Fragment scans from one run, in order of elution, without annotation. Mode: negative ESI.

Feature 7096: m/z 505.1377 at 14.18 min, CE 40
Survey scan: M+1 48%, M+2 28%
- +++ > 40 %: 302.276 / 505.139
- ++ 10–40 %: 51.931 / 77.106 / 145.025 / 396.822 / 396.998 / 501.893

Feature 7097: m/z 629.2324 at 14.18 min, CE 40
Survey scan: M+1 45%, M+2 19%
- +++ > 40 %: 116.929 / 180.891
- ++ 10–40 %: 64.889 / 94.030 / 101.917 / 206.011 / 225.064

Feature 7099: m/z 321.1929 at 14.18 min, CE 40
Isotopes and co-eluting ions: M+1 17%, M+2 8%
- +++ > 40 %: 76.970 / 303.182 / 321.193
- + ≤ 10 %: 74.991 / 94.981 / 134.994 / 150.989 / 152.969 / 287.151 / 305.161

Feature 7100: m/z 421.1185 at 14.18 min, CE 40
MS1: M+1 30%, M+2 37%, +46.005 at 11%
- +++ > 40 %: 421.118
- ++ 10–40 %: 233.911 / 236.862 / 237.871 / 251.923
- + ≤ 10 %: 99.926 / 177.903 / 234.920 / 261.944 / 406.095

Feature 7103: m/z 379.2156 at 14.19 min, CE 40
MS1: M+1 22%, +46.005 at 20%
- +++ > 40 %: 134.993 / 325.184
- ++ 10–40 %: 120.978 / 153.004 / 183.012 / 365.202
- + ≤ 10 %: 133.010 / 133.996 / 209.237 / 302.301

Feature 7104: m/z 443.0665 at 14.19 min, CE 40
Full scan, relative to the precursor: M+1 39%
- +++ > 40 %: 177.903 / 258.883 / 260.826 / 261.834 / 302.282 / 443.064
- ++ 10–40 %: 101.137 / 187.061 / 199.851 / 258.850

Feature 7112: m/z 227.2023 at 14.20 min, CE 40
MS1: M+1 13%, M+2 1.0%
- +++ > 40 %: 227.202
- + ≤ 10 %: 139.934

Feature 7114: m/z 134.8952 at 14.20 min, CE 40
- +++ > 40 %: 134.895
- + ≤ 10 %: 99.926 / 120.977

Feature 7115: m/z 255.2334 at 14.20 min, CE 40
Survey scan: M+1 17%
- +++ > 40 %: 255.234
- + ≤ 10 %: 157.149

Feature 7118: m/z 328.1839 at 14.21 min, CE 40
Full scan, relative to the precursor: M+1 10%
- +++ > 40 %: 328.185
- ++ 10–40 %: 185.008 / 186.011
- + ≤ 10 %: 84.932 / 172.001 / 184.016 / 199.025 / 302.285

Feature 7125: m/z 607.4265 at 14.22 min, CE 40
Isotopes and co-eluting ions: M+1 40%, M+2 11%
- +++ > 40 %: 59.014 / 547.403
- ++ 10–40 %: 302.287 / 303.182
- + ≤ 10 %: 78.960

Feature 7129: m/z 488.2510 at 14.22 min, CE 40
- +++ > 40 %: 130.018 / 131.015 / 302.280 / 488.250
- ++ 10–40 %: 50.983 / 129.896 / 324.402 / 356.232 / 444.245 / 470.241

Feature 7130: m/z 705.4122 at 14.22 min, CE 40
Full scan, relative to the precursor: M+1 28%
- +++ > 40 %: 96.960 / 705.410
- ++ 10–40 %: 80.959 / 87.955 / 196.927 / 397.916 / 489.454

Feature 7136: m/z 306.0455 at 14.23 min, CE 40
- +++ > 40 %: 174.025 / 175.021 / 288.034
- ++ 10–40 %: 52.077 / 126.011 / 130.018 / 131.014 / 174.850 / 302.293 / 306.046

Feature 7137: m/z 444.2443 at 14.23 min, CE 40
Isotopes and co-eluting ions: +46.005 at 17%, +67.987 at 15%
- +++ > 40 %: 444.243
- ++ 10–40 %: 116.929 / 302.288
- + ≤ 10 %: 102.102 / 264.728

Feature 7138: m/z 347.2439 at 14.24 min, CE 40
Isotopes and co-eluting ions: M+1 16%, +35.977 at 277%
- +++ > 40 %: 59.014 / 76.082 / 96.960 / 101.134 / 293.180 / 295.358 / 302.286

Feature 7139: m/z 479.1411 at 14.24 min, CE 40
- +++ > 40 %: 115.921 / 116.929 / 130.944 / 479.140
- ++ 10–40 %: 202.974 / 234.987 / 253.218 / 254.220 / 325.184 / 435.135

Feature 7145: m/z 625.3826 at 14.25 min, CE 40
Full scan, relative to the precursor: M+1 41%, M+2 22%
- +++ > 40 %: 78.959 / 381.160
- ++ 10–40 %: 363.148 / 625.378
- + ≤ 10 %: 152.997 / 210.956 / 302.301 / 314.955 / 365.128 / 538.155

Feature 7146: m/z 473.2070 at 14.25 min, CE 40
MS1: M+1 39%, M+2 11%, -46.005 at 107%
- +++ > 40 %: 50.906 / 168.964 / 208.847 / 216.194 / 228.931 / 228.983 / 302.302

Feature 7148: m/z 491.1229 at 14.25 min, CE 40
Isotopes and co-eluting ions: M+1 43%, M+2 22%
- +++ > 40 %: 302.292 / 491.122
- ++ 10–40 %: 142.925 / 277.920 / 278.926 / 321.929 / 362.018 / 364.128 / 384.232

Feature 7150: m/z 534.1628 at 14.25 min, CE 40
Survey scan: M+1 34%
- +++ > 40 %: 115.921 / 116.929 / 141.929 / 302.292
- ++ 10–40 %: 79.958 / 85.999 / 142.925 / 149.987 / 180.127 / 530.130

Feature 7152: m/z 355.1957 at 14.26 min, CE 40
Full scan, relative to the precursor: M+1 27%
- +++ > 40 %: 355.195
- ++ 10–40 %: 199.008
- + ≤ 10 %: 163.214 / 174.109

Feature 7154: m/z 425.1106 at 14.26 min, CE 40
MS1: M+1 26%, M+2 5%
- +++ > 40 %: 99.926 / 425.110
- ++ 10–40 %: 218.976 / 361.149
- + ≤ 10 %: 115.921 / 183.012 / 197.028 / 282.939 / 325.185 / 339.163

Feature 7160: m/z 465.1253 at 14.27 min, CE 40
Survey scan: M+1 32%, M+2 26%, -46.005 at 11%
- +++ > 40 %: 116.929 / 421.119 / 465.127
- ++ 10–40 %: 142.925 / 237.871 / 251.923 / 302.271 / 302.311 / 406.092
- + ≤ 10 %: 99.926

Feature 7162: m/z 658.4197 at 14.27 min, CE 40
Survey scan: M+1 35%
- +++ > 40 %: 658.421
- ++ 10–40 %: 292.094 / 302.281 / 374.174 / 465.534

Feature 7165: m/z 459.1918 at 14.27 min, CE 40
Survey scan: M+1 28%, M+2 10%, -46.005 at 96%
- +++ > 40 %: 154.948 / 399.171
- ++ 10–40 %: 51.016 / 214.916 / 244.960 / 270.925 / 327.948 / 396.025 / 441.124
- + ≤ 10 %: 67.890

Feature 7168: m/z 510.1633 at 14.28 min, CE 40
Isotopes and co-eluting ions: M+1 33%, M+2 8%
- +++ > 40 %: 115.921 / 116.929
- ++ 10–40 %: 79.958 / 99.926 / 164.896 / 492.153 / 506.131 / 510.163
- + ≤ 10 %: 100.934 / 408.221

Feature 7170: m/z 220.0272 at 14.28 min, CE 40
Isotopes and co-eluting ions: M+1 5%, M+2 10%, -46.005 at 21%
- +++ > 40 %: 220.027
- ++ 10–40 %: 89.002
- + ≤ 10 %: 88.006 / 116.929 / 117.929 / 143.925 / 149.112 / 197.059 / 202.852 / 208.993

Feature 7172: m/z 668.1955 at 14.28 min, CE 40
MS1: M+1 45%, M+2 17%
- +++ > 40 %: 78.959 / 152.996 / 196.896 / 302.303
- ++ 10–40 %: 115.921 / 179.892 / 180.900 / 588.175 / 598.207 / 606.200

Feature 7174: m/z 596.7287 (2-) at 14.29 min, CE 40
- +++ > 40 %: 152.996
- ++ 10–40 %: 96.970 / 116.929 / 171.007 / 197.032 / 350.687 / 481.234
- + ≤ 10 %: 109.857

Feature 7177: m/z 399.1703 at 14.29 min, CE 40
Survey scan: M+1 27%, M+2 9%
- +++ > 40 %: 154.948
- ++ 10–40 %: 399.171
- + ≤ 10 %: 154.979 / 172.958 / 186.974 / 363.151 / 365.129 / 381.161 / 383.141

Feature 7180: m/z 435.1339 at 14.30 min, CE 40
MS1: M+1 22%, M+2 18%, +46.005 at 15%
- +++ > 40 %: 435.134
- ++ 10–40 %: 237.870 / 265.940 / 302.298 / 401.876
- + ≤ 10 %: 50.074 / 61.962 / 174.998 / 232.759 / 237.953

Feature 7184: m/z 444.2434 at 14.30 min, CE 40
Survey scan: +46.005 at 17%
- +++ > 40 %: 444.244
- ++ 10–40 %: 302.302
- + ≤ 10 %: 61.969 / 116.929 / 432.378

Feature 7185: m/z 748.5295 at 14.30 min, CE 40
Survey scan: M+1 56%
- +++ > 40 %: 78.959 / 327.235 / 748.525
- ++ 10–40 %: 152.996 / 283.243 / 370.789 / 462.008

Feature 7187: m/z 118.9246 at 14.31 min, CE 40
- +++ > 40 %: 118.925
- + ≤ 10 %: 97.943 / 99.926 / 101.924

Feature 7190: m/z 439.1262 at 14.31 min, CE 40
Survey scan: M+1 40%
- +++ > 40 %: 99.926 / 439.126
- ++ 10–40 %: 183.013 / 232.991 / 302.293 / 375.163
- + ≤ 10 %: 115.921 / 174.166 / 218.976 / 253.090

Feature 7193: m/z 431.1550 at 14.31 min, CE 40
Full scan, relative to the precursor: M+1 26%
- +++ > 40 %: 116.929 / 142.925 / 160.936 / 431.157
- ++ 10–40 %: 69.932 / 302.279 / 343.140 / 387.148
- + ≤ 10 %: 304.162

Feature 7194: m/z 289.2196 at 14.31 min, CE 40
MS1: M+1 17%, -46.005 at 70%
- +++ > 40 %: 127.010 / 133.975 / 289.218

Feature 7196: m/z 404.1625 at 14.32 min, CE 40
- +++ > 40 %: 59.014 / 227.203 / 404.164
- ++ 10–40 %: 63.928 / 101.134 / 196.974 / 302.294 / 304.184 / 322.194

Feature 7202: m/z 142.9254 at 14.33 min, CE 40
- +++ > 40 %: 142.925
- + ≤ 10 %: 99.926

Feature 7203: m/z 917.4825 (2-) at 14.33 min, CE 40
- +++ > 40 %: 917.481
- ++ 10–40 %: 290.089 / 1544.879 / 1545.862
- + ≤ 10 %: 126.057 / 138.056 / 142.051 / 154.052 / 291.092 / 1546.864

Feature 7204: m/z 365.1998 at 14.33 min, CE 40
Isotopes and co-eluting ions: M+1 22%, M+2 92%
- +++ > 40 %: 120.977
- ++ 10–40 %: 138.988 / 302.295 / 326.873 / 365.202
- + ≤ 10 %: 66.088 / 349.959

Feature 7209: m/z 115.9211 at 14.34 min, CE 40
- +++ > 40 %: 115.921
- ++ 10–40 %: 99.926
- + ≤ 10 %: 100.926

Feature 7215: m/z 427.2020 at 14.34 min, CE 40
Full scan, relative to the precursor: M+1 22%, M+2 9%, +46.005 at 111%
- +++ > 40 %: 168.964 / 182.979
- ++ 10–40 %: 395.175 / 427.203
- + ≤ 10 %: 111.058 / 129.904 / 154.949 / 302.279 / 339.045 / 363.148

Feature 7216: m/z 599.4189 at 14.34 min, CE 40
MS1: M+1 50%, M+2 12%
- +++ > 40 %: 277.218
- ++ 10–40 %: 154.039 / 160.177 / 302.293 / 425.767 / 531.603

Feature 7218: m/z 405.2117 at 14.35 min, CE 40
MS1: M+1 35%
- +++ > 40 %: 405.213
- ++ 10–40 %: 62.994 / 83.935 / 137.081 / 198.953 / 303.185

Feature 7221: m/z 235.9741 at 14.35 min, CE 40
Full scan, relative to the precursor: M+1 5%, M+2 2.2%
- +++ > 40 %: 59.014
- + ≤ 10 %: 60.017 / 191.985 / 208.951 / 235.974

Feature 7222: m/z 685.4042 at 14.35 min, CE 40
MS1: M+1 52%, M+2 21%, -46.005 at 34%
- +++ > 40 %: 78.959 / 381.160 / 625.190 / 625.381
- ++ 10–40 %: 96.970 / 152.996 / 363.149 / 423.112
- + ≤ 10 %: 65.094

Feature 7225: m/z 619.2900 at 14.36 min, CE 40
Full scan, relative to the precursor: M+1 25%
- +++ > 40 %: 78.960 / 302.293 / 619.286
- ++ 10–40 %: 101.141 / 172.954

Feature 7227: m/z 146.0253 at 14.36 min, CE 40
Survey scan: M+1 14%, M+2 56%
- +++ > 40 %: 146.025
- + ≤ 10 %: 67.445 / 84.398 / 100.016 / 114.183 / 144.022

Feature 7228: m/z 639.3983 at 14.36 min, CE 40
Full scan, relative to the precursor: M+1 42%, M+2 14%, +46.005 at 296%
- +++ > 40 %: 395.176
- ++ 10–40 %: 302.288 / 363.149 / 639.394
- + ≤ 10 %: 78.959 / 111.852 / 156.810 / 277.996

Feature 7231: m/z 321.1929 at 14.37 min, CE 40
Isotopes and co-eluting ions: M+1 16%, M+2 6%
- +++ > 40 %: 76.970 / 303.182 / 321.193
- + ≤ 10 %: 74.991 / 94.981 / 134.994 / 150.989 / 152.969 / 287.152 / 305.162

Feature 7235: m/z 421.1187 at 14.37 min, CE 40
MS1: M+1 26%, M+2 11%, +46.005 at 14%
- +++ > 40 %: 421.118
- ++ 10–40 %: 99.926 / 233.911 / 236.862 / 237.871 / 251.923 / 261.942
- + ≤ 10 %: 234.920 / 339.201 / 406.095

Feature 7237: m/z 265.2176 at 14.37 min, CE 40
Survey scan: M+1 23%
- +++ > 40 %: 265.218
- ++ 10–40 %: 133.009
- + ≤ 10 %: 59.014 / 96.960 / 131.014 / 156.920 / 221.025

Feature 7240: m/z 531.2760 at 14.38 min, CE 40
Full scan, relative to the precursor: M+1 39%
- +++ > 40 %: 51.049 / 299.101 / 303.235 / 531.270
- ++ 10–40 %: 103.903 / 466.668

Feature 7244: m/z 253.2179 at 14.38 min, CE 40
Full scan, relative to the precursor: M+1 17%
- +++ > 40 %: 253.218
- + ≤ 10 %: 116.929

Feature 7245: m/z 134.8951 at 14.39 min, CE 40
- +++ > 40 %: 134.895
- + ≤ 10 %: 99.926 / 117.919 / 120.978

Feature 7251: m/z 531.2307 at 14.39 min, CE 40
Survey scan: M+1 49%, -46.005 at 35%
- +++ > 40 %: 269.939 / 285.127 / 343.759 / 416.297 / 510.683 / 510.791

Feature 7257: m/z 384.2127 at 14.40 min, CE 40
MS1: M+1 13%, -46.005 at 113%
- +++ > 40 %: 59.014
- ++ 10–40 %: 60.017 / 324.193
- + ≤ 10 %: 94.080 / 114.128 / 154.975 / 207.979 / 302.298 / 305.679

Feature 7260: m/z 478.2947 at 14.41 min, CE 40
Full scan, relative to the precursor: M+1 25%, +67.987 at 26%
- +++ > 40 %: 253.218
- ++ 10–40 %: 78.959 / 478.294
- + ≤ 10 %: 116.929 / 168.045 / 181.014 / 212.782 / 224.070 / 302.281 / 435.134

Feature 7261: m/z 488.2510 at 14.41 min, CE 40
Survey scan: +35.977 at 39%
- +++ > 40 %: 99.926 / 130.018 / 131.014 / 302.281 / 488.250
- ++ 10–40 %: 116.929 / 223.776 / 333.333

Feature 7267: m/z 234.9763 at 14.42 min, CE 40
- +++ > 40 %: 59.014
- + ≤ 10 %: 89.926 / 106.928 / 134.895 / 148.939 / 190.986 / 191.984 / 207.953 / 234.976

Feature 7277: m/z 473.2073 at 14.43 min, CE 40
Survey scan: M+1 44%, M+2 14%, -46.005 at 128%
- +++ > 40 %: 168.964 / 228.931 / 228.985 / 229.928 / 302.272 / 302.304 / 381.159 / 383.158 / 423.115 / 441.132

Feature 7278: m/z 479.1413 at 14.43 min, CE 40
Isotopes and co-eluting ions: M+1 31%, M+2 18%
- +++ > 40 %: 116.929 / 253.218 / 254.221 / 479.140
- ++ 10–40 %: 78.959 / 99.926 / 251.922 / 302.304 / 421.117 / 435.135

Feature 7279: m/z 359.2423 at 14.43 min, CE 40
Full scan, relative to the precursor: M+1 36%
- +++ > 40 %: 105.018 / 253.219 / 257.227 / 302.280 / 302.313
- ++ 10–40 %: 59.063 / 78.988 / 228.290

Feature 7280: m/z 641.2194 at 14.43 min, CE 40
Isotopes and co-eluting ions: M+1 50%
- +++ > 40 %: 78.959 / 196.039
- ++ 10–40 %: 194.023 / 214.048 / 270.969 / 288.976 / 302.293 / 330.989 / 396.175 / 397.174

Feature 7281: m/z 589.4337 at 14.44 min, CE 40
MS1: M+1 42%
- +++ > 40 %: 253.218 / 302.300
- ++ 10–40 %: 78.959 / 148.888 / 208.862 / 215.135 / 468.569 / 520.667

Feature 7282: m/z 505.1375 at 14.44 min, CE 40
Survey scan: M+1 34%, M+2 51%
- +++ > 40 %: 505.139
- ++ 10–40 %: 101.136 / 209.231 / 224.142 / 280.235 / 302.284 / 335.942

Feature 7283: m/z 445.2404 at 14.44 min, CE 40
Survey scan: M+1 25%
- +++ > 40 %: 445.241
- ++ 10–40 %: 142.926 / 154.948 / 174.951 / 302.290
- + ≤ 10 %: 276.725 / 303.151

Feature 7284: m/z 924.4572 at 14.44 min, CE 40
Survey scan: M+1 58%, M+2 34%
- +++ > 40 %: 524.281
- ++ 10–40 %: 78.959 / 327.232 / 420.508

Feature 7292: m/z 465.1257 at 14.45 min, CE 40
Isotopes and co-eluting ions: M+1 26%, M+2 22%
- +++ > 40 %: 116.929 / 421.119 / 465.126
- ++ 10–40 %: 99.926 / 142.925 / 233.912 / 237.870 / 251.921 / 261.943 / 343.140

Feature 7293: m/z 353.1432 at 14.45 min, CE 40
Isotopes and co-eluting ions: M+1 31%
- +++ > 40 %: 99.926 / 116.929 / 353.144
- ++ 10–40 %: 115.921 / 302.293
- + ≤ 10 %: 80.965 / 183.013 / 197.029 / 211.044 / 225.060

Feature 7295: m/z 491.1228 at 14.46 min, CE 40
- +++ > 40 %: 491.124
- ++ 10–40 %: 62.955 / 142.927 / 248.916 / 277.919 / 321.926 / 488.652

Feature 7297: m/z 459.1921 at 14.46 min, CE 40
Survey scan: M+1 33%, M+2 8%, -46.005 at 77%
- +++ > 40 %: 154.948
- ++ 10–40 %: 172.958 / 399.170
- + ≤ 10 %: 83.953 / 152.996 / 214.915 / 270.923

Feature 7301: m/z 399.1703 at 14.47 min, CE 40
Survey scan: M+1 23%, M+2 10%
- +++ > 40 %: 154.948
- ++ 10–40 %: 399.170
- + ≤ 10 %: 154.979 / 172.958 / 363.149 / 365.128 / 381.160 / 383.139

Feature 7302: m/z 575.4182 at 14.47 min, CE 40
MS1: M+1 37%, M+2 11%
- +++ > 40 %: 253.218
- + ≤ 10 %: 253.300 / 254.221

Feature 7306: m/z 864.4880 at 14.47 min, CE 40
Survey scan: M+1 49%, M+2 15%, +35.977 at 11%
- +++ > 40 %: 339.200
- ++ 10–40 %: 183.013
- + ≤ 10 %: 142.013 / 170.005 / 255.234 / 283.243 / 285.214 / 302.302 / 327.234 / 790.532

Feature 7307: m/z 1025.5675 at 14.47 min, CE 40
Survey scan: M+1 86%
- +++ > 40 %: 78.959 / 303.233 / 500.279 / 524.279
- ++ 10–40 %: 140.012 / 196.039 / 302.294 / 327.234
- + ≤ 10 %: 214.050 / 283.244

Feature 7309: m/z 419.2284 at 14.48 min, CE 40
- +++ > 40 %: 405.213 / 419.225
- ++ 10–40 %: 50.031 / 129.903 / 175.020 / 175.909 / 320.353

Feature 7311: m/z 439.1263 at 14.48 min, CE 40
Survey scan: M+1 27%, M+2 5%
- +++ > 40 %: 99.926 / 439.126
- ++ 10–40 %: 218.976 / 375.165
- + ≤ 10 %: 115.921 / 183.013 / 239.076 / 282.938 / 303.233 / 339.201

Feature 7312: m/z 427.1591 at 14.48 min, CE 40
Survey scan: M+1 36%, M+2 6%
- +++ > 40 %: 99.926 / 115.921 / 116.929
- ++ 10–40 %: 168.964 / 182.979
- + ≤ 10 %: 100.934 / 363.152 / 395.175 / 409.147 / 423.128

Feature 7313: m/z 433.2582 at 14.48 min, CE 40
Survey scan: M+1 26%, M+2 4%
- +++ > 40 %: 283.244 / 327.235
- ++ 10–40 %: 59.014 / 78.959 / 105.018 / 124.954 / 152.997 / 268.785 / 302.278

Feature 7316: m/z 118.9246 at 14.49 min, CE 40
- +++ > 40 %: 118.925
- + ≤ 10 %: 73.059 / 99.926 / 101.924

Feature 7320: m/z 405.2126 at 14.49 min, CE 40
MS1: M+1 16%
- +++ > 40 %: 391.196 / 405.215
- ++ 10–40 %: 52.916 / 115.921 / 161.972

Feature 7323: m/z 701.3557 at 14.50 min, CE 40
- +++ > 40 %: 78.959 / 103.945 / 115.040 / 302.304 / 339.202 / 666.239 / 669.326 / 701.365
- ++ 10–40 %: 56.026

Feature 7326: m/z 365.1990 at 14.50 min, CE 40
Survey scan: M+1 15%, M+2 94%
- +++ > 40 %: 120.977
- ++ 10–40 %: 138.988 / 302.306 / 365.200
- + ≤ 10 %: 129.885 / 302.274

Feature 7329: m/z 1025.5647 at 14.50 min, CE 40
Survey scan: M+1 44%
- +++ > 40 %: 500.280 / 524.277
- ++ 10–40 %: 78.960 / 100.094 / 101.126 / 255.836 / 303.235 / 327.233

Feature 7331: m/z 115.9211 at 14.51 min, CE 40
- +++ > 40 %: 115.921
- ++ 10–40 %: 99.926
- + ≤ 10 %: 99.906 / 100.926

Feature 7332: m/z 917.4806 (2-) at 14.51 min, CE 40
- +++ > 40 %: 917.482
- ++ 10–40 %: 290.089 / 1544.873 / 1545.862
- + ≤ 10 %: 126.056 / 138.056 / 142.052 / 154.052 / 168.068 / 302.275

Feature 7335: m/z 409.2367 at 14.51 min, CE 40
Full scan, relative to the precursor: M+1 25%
- +++ > 40 %: 59.014 / 283.244 / 327.233 / 409.236
- ++ 10–40 %: 78.959 / 152.996
- + ≤ 10 %: 127.052 / 145.062 / 229.196 / 302.301

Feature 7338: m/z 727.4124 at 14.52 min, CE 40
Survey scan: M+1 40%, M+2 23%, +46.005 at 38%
- +++ > 40 %: 154.948 / 399.170
- ++ 10–40 %: 327.235
- + ≤ 10 %: 59.014 / 172.958 / 246.871 / 283.244 / 302.301 / 382.027

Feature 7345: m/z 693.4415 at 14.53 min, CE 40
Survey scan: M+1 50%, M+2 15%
- +++ > 40 %: 327.234 / 365.200
- ++ 10–40 %: 120.977 / 283.244
- + ≤ 10 %: 59.014 / 119.981 / 138.988 / 302.302 / 364.202 / 417.998

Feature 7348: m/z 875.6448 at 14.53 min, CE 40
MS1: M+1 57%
- +++ > 40 %: 283.245 / 327.234
- ++ 10–40 %: 302.289
- + ≤ 10 %: 67.054 / 78.959 / 285.974 / 483.374

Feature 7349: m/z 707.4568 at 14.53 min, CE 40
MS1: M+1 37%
- +++ > 40 %: 134.993 / 302.301 / 327.232 / 379.216
- ++ 10–40 %: 153.004 / 283.244 / 303.723 / 365.199 / 449.117 / 612.834

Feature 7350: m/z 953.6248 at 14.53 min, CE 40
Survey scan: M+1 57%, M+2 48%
- +++ > 40 %: 381.160 / 625.382
- ++ 10–40 %: 302.288 / 327.234 / 363.150
- + ≤ 10 %: 78.959 / 205.821 / 254.912 / 283.244 / 374.335

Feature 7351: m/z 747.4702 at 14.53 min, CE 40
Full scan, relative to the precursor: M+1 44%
- +++ > 40 %: 327.234
- ++ 10–40 %: 59.014 / 64.004 / 78.959 / 105.879 / 152.996 / 201.069 / 283.240 / 283.270 / 419.257

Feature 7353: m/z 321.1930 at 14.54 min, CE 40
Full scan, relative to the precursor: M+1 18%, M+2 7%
- +++ > 40 %: 76.970 / 303.182 / 321.193
- + ≤ 10 %: 74.991 / 94.981 / 134.994 / 150.989 / 152.969 / 287.151 / 305.162

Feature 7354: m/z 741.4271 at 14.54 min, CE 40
- +++ > 40 %: 168.963 / 413.187
- ++ 10–40 %: 154.948 / 327.234
- + ≤ 10 %: 186.974 / 283.246 / 402.948 / 734.564

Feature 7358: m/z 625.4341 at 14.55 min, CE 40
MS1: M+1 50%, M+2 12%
- +++ > 40 %: 303.233
- ++ 10–40 %: 381.160
- + ≤ 10 %: 59.014 / 78.959 / 205.196 / 259.244 / 302.283 / 303.152 / 363.151 / 365.128

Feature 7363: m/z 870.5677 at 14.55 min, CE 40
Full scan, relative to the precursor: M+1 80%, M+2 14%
- +++ > 40 %: 303.233 / 327.233 / 528.311
- ++ 10–40 %: 78.959 / 224.069 / 283.243 / 552.310
- + ≤ 10 %: 152.996 / 229.197 / 302.311

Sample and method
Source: Mus musculus
MS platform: Thermo Q Exactive HF hybrid Orbitrap
Genotype: wild type
Material: anterior cingulate cortex
Strain: C57 (wild-type control for Shank3b)
Sample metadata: treatment: WT; sample source: Anterior Cingulate Cortex
Title: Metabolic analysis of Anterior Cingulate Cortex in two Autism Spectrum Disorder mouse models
